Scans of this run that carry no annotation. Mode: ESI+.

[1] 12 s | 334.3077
* 116.0533=35
* 166.9857=14
* 172.1157=91
* 174.1113=15
* 204.0876=29
* 206.0832=16
* 236.0598=28
* 238.0556=32
* 270.0276=17
* 334.3087=100

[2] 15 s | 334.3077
* 57.0707=21
* 116.0534=33
* 167.9935=20
* 172.1158=100
* 174.1118=20
* 204.0878=27
* 236.0611=28
* 238.0558=21
* 270.0275=21
* 334.3080=79

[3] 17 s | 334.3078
* 57.0708=18
* 116.0530=39
* 167.9925=16
* 172.1159=100
* 174.1116=20
* 204.0878=31
* 236.0595=23
* 238.0556=29
* 270.0267=25
* 334.3084=92

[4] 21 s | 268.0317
* 57.0708=42
* 59.9911=19
* 71.0862=4
* 89.0427=5
* 116.0533=95
* 172.1157=100
* 173.1188=4
* 187.0994=4
* 204.0880=46
* 268.0327=10

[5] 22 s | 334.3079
* 116.0535=43
* 166.9862=24
* 167.9929=20
* 172.1157=100
* 174.1112=24
* 204.0877=20
* 236.0606=33
* 238.0545=25
* 270.0273=23
* 334.3087=69

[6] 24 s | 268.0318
* 57.0708=45
* 59.9911=18
* 71.0862=5
* 89.0426=7
* 116.0534=100
* 172.1158=94
* 173.1189=4
* 187.0999=6
* 204.0879=44
* 268.0320=8

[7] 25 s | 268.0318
* 55.0552=5
* 57.0707=45
* 59.9911=19
* 89.0425=6
* 116.0533=100
* 172.1158=95
* 173.1192=7
* 187.0999=6
* 204.0879=46
* 268.0320=10

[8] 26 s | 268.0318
* 55.0552=5
* 57.0707=46
* 59.9911=19
* 89.0427=5
* 116.0533=99
* 172.1158=100
* 173.1187=5
* 187.0995=5
* 204.0879=51
* 268.0318=9

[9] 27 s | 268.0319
* 55.0552=5
* 57.0707=48
* 59.9911=21
* 89.0425=7
* 116.0533=100
* 172.1158=90
* 173.1194=5
* 187.0994=5
* 204.0879=41
* 268.0320=10

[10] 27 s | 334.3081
* 57.0707=20
* 116.0532=40
* 166.9856=25
* 167.9921=28
* 172.1157=100
* 204.0877=35
* 236.0598=30
* 238.0552=24
* 270.0276=33
* 334.3081=69

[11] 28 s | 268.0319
* 55.0551=4
* 57.0707=48
* 59.9911=21
* 89.0425=6
* 116.0533=100
* 172.1157=92
* 173.1190=5
* 187.0995=5
* 204.0879=41
* 268.0323=8

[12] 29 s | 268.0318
* 57.0708=43
* 59.9911=22
* 71.0863=4
* 89.0426=5
* 116.0534=100
* 172.1158=92
* 173.1194=6
* 187.0993=6
* 204.0879=44
* 268.0321=10

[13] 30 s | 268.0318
* 55.0552=5
* 57.0707=43
* 59.9911=22
* 89.0425=6
* 116.0534=100
* 172.1158=93
* 173.1191=6
* 187.1000=7
* 204.0880=45
* 268.0318=9

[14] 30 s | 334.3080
* 57.0708=17
* 116.0534=31
* 166.9862=23
* 167.9925=16
* 172.1159=100
* 204.0882=21
* 236.0605=31
* 238.0553=28
* 270.0276=20
* 334.3085=56

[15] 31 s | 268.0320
* 57.0708=46
* 59.9911=23
* 89.0425=6
* 116.0534=100
* 128.1438=4
* 172.1158=91
* 173.1194=5
* 187.0995=8
* 204.0880=44
* 268.0318=8

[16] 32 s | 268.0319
* 57.0708=50
* 59.9911=22
* 89.0427=6
* 95.0862=4
* 116.0534=100
* 172.1158=92
* 173.1196=5
* 187.0988=6
* 204.0880=45
* 268.0325=8

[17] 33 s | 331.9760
* 57.0707=14
* 59.9911=6
* 98.9849=6
* 116.0534=49
* 166.9861=19
* 172.1158=100
* 173.1188=5
* 204.0879=30
* 236.0601=33
* 268.0320=18

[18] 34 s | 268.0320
* 57.0708=50
* 59.9911=20
* 71.0863=4
* 89.0427=6
* 116.0534=100
* 172.1158=97
* 173.1190=4
* 187.1000=7
* 204.0880=45
* 268.0326=9

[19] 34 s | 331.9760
* 57.0707=14
* 59.9911=9
* 98.9847=7
* 116.0534=53
* 166.9862=23
* 172.1158=100
* 173.1192=5
* 204.0880=33
* 236.0602=32
* 268.0320=15

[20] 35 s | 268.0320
* 57.0708=44
* 59.9911=19
* 89.0427=6
* 116.0534=100
* 172.1158=95
* 173.1196=5
* 187.0999=6
* 204.0880=44
* 205.0904=4
* 268.0328=8

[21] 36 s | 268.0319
* 57.0707=44
* 59.9911=20
* 89.0426=6
* 116.0533=100
* 128.1437=4
* 172.1158=92
* 173.1193=6
* 187.0995=6
* 204.0879=41
* 268.0330=7

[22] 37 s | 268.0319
* 55.0551=5
* 57.0708=49
* 59.9911=23
* 89.0426=6
* 116.0534=100
* 128.1438=5
* 172.1158=96
* 187.0997=6
* 204.0879=48
* 268.0316=10

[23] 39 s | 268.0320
* 57.0708=46
* 59.9911=21
* 71.0863=4
* 89.0425=6
* 116.0533=100
* 172.1158=93
* 173.1186=4
* 187.0993=6
* 204.0879=46
* 268.0323=9

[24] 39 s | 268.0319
* 57.0708=45
* 59.9911=20
* 71.0864=4
* 89.0427=6
* 116.0534=100
* 172.1159=96
* 173.1194=6
* 187.0997=5
* 204.0881=47
* 268.0323=9

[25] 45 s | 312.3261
* 312.3270=100
* 312.3625=10

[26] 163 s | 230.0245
* 71.0499=20
* 88.0222=9
* 128.9637=3
* 188.0203=100
* 189.0233=4
* 200.0134=4

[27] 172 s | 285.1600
* 57.0708=10
* 63.0003=6
* 71.0863=10
* 168.9942=7
* 207.0536=8
* 268.0108=7
* 270.1006=18
* 270.1359=100
* 271.1391=11
* 285.1595=97

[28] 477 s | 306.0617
* 97.0654=3
* 115.0757=3
* 164.0531=5
* 165.0890=31
* 226.0899=5
* 264.0515=70
* 265.0544=7
* 306.0621=100

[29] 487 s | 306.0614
* 164.0530=10
* 264.0515=100
* 265.0544=9
* 306.0620=71

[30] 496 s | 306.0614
* 164.0531=10
* 222.0405=3
* 264.0515=100
* 265.0545=9
* 306.0620=73

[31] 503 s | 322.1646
* 134.0603=6
* 152.0709=100
* 153.0743=8
* 280.0464=40
* 281.0496=4

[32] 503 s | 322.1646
* 134.0603=6
* 152.0709=100
* 153.0744=9
* 280.0465=30

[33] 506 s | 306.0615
* 164.0531=10
* 222.0411=3
* 264.0515=100
* 265.0545=8
* 306.0622=71

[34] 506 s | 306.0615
* 164.0531=10
* 222.0404=3
* 264.0515=100
* 265.0544=9
* 306.0621=71

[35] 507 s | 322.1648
* 134.0604=5
* 152.0709=100
* 153.0744=8
* 280.0464=19

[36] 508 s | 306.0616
* 164.0531=10
* 222.0407=4
* 264.0515=100
* 265.0545=10
* 306.0621=72

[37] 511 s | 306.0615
* 164.0531=8
* 222.0406=3
* 264.0516=100
* 265.0545=11
* 306.0622=71

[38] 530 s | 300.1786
* 178.0866=100
* 179.0901=18
* 269.1291=6
* 281.1653=5
* 284.1524=3
* 300.1792=7

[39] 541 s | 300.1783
* 120.0812=3
* 178.0865=100
* 179.0899=16
* 269.1288=7
* 281.1652=6
* 284.1522=4
* 300.1791=5

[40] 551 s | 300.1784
* 178.0866=100
* 179.0900=17
* 269.1288=6
* 281.1653=5
* 284.1520=3
* 300.1791=6

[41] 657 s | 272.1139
* 57.0708=5
* 132.9780=5
* 159.9888=7
* 216.0515=31
* 217.0551=2
* 228.0618=2
* 256.1208=24
* 257.1242=7
* 272.1142=100

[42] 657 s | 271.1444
* 159.9890=7
* 216.0515=38
* 227.0580=13
* 228.0615=6
* 242.0815=10
* 243.0853=6
* 255.1129=9
* 256.1209=100
* 257.1246=12
* 271.1435=52

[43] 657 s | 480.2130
* 255.1125=4
* 269.1288=13
* 283.1443=8
* 284.1523=100
* 285.1556=12

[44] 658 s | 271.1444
* 159.9888=5
* 216.0516=25
* 227.0580=19
* 228.0613=9
* 242.0814=13
* 243.0846=7
* 255.1131=9
* 256.1209=100
* 257.1243=12
* 271.1434=53

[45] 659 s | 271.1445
* 159.9890=4
* 216.0515=23
* 227.0581=21
* 228.0614=11
* 242.0815=11
* 243.0849=10
* 255.1131=11
* 256.1208=100
* 257.1243=11
* 271.1430=55

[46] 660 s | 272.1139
* 57.0707=5
* 132.9778=5
* 159.9889=9
* 216.0515=33
* 217.0556=2
* 228.0614=6
* 243.0852=2
* 256.1207=43
* 257.1240=14
* 272.1142=100

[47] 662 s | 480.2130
* 255.1128=4
* 269.1286=13
* 283.1441=7
* 284.1523=100
* 285.1553=11

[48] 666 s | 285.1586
* 188.0710=5
* 238.0864=4
* 239.0933=3
* 240.1022=4
* 255.1130=10
* 269.1289=24
* 270.1364=100
* 271.1396=7
* 283.1444=13
* 285.1596=48

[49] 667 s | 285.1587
* 188.0709=5
* 238.0865=5
* 240.1022=4
* 255.1129=10
* 269.1288=25
* 270.1364=100
* 271.1394=5
* 283.1444=13
* 285.1596=49

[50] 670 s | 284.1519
* 188.0711=5
* 238.0866=9
* 239.0939=4
* 240.1025=6
* 252.1022=6
* 253.1104=4
* 255.1132=18
* 269.1289=53
* 270.1365=100
* 284.1523=91

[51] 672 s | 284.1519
* 188.0709=6
* 238.0868=8
* 239.0946=4
* 240.1026=6
* 252.1023=5
* 253.1101=5
* 255.1130=16
* 269.1288=48
* 270.1366=100
* 284.1523=85

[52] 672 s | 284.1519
* 188.0709=5
* 238.0865=6
* 239.0946=4
* 240.1025=5
* 252.1023=4
* 253.1102=3
* 255.1129=13
* 269.1288=38
* 270.1365=100
* 284.1522=63

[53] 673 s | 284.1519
* 188.0708=5
* 238.0865=6
* 239.0942=4
* 240.1019=6
* 253.1100=4
* 255.1126=14
* 269.1287=42
* 270.1364=100
* 284.1521=70

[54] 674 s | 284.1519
* 188.0710=6
* 238.0868=6
* 239.0944=3
* 240.1026=5
* 252.1025=5
* 253.1097=3
* 255.1129=13
* 269.1288=40
* 270.1365=100
* 284.1523=68

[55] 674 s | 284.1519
* 188.0708=5
* 238.0865=7
* 239.0945=4
* 240.1018=6
* 252.1022=4
* 253.1098=3
* 255.1131=13
* 269.1288=40
* 270.1365=100
* 284.1522=72

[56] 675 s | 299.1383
* 134.0603=5
* 148.0759=100
* 149.0793=4
* 178.0501=14
* 188.0709=4
* 299.1393=12

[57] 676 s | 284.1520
* 188.0710=6
* 238.0866=6
* 239.0945=4
* 240.1026=6
* 252.1020=4
* 253.1104=3
* 255.1129=14
* 269.1289=46
* 270.1366=100
* 284.1523=74

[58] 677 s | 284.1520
* 188.0708=5
* 238.0865=6
* 239.0944=4
* 240.1020=4
* 252.1022=4
* 253.1102=3
* 255.1128=12
* 269.1289=37
* 270.1367=100
* 284.1523=61

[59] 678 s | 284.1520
* 188.0711=5
* 238.0864=5
* 239.0942=3
* 240.1019=4
* 255.1129=11
* 269.1288=30
* 270.1365=100
* 284.1522=51

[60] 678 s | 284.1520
* 188.0709=5
* 238.0865=4
* 240.1023=4
* 253.1101=3
* 255.1130=11
* 269.1289=31
* 270.1367=100
* 284.1523=52

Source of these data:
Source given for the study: environmental samples
Method: hydroxyl derivatization
Study: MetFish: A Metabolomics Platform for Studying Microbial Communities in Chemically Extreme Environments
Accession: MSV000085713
